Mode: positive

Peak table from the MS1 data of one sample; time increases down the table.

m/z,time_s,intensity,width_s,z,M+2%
484.496,897,1.9e1,6,-,-
114.020,897,1.6e1,4,-,-
617.593,897,1.0e1,3,-,-
527.534,897,1.0e1,5,-,-
665.676,897,9.1e0,5,-,-
186.983,897,4.3e1,30,-,-
270.103,897,2.3e1,5,-,-
546.500,897,2.2e1,4,-,-
660.650,897,1.5e1,5,-,-
554.557,898,2.9e1,7,-,-
630.593,898,2.5e1,3,-,-
182.194,898,2.1e1,5,-,-
646.627,898,1.9e1,3,-,-
454.456,898,1.3e1,6,-,-
188.979,898,9.1e0,5,-,-
483.478,898,8.1e0,7,-,-
592.589,898,3.4e1,4,-,-
620.619,898,3.0e1,9,-,-
522.513,898,2.8e1,4,-,-
520.498,898,2.8e1,6,-,-
580.571,898,2.6e1,6,-,-
311.256,898,2.5e1,4,-,-
539.534,898,2.4e1,6,-,-
532.490,898,2.4e1,11,-,-
521.493,898,1.8e1,8,-,-
663.667,898,1.3e1,5,-,-
357.268,898,1.1e1,2,-,-
550.535,899,3.1e1,10,-,-
311.264,899,2.8e1,17,-,-
636.641,899,2.7e1,4,-,-
494.476,899,2.4e1,8,-,-
540.202,899,1.9e1,5,-,-
648.649,899,2.6e1,5,-,-
498.495,899,2.0e1,6,-,-
553.561,899,1.6e1,6,-,-
556.470,899,1.5e1,4,-,-
661.632,899,1.5e1,5,-,-
510.499,900,3.0e1,5,-,-
547.507,900,1.8e1,3,-,-
470.469,900,1.8e1,4,-,-
609.629,900,1.7e1,5,-,-
647.612,900,1.3e1,7,-,-
113.964,900,1.1e1,4,-,-
564.548,900,3.1e1,6,-,-
314.275,900,1.8e1,6,-,-
751.517,900,7.1e0,5,-,-
567.571,901,2.0e1,5,-,-
137.965,901,1.5e1,6,-,-
611.641,901,1.4e1,5,-,-
626.544,901,1.3e1,7,-,-
690.702,901,1.1e1,6,-,-
633.613,902,2.5e1,4,-,-
101.009,902,2.5e1,7,-,-
146.983,902,2.5e1,5,-,-
101.969,902,1.6e1,4,-,-
533.492,902,1.5e1,6,-,-
478.443,902,1.5e1,7,-,-
539.191,902,3.9e1,4,-,-
508.491,902,3.4e1,5,-,-
574.540,902,2.7e1,13,-,-
102.127,902,1.5e1,4,-,-
454.445,902,1.4e1,4,-,-
511.512,902,1.4e1,5,-,-
424.368,902,1.1e1,6,-,-
516.459,902,1.0e1,4,-,-
718.729,902,1.0e1,4,-,-
245.883,903,5.1e1,5,-,-
468.289,903,7.1e0,6,-,-
536.523,903,4.1e1,3,-,-
576.557,903,3.7e1,11,-,-
244.892,903,2.8e1,18,-,-
156.991,903,2.5e1,16,-,-
507.484,903,1.4e1,5,-,-
616.583,904,2.3e1,4,-,-
586.534,904,2.2e1,3,-,-
555.582,904,2.0e1,6,-,-
543.205,904,1.3e1,6,-,-
552.546,904,3.7e1,3,-,-
678.703,904,1.8e1,7,-,-
115.967,905,6.2e1,13,-,-
522.506,905,4.6e1,8,-,-
617.592,905,1.5e1,6,-,-
137.971,905,1.4e1,5,-,-
101.964,905,1.3e1,5,-,-
154.979,905,1.0e1,5,-,-
562.540,905,3.5e1,6,-,-
453.788,905,3.4e1,5,-,-
546.519,905,2.9e1,8,-,-
270.097,905,1.7e1,5,-,-
443.338,905,1.0e1,4,-,-
540.555,906,2.7e1,6,-,-
102.096,906,1.3e1,5,-,-
712.690,906,1.2e1,5,-,-
554.429,906,9.1e0,6,-,-
223.990,906,5.0e1,16,-,-
506.476,906,3.0e1,9,-,-
596.597,906,2.6e1,5,-,-
525.526,906,1.8e1,6,-,-
518.472,906,1.8e1,13,-,-
659.644,906,1.6e1,7,-,-
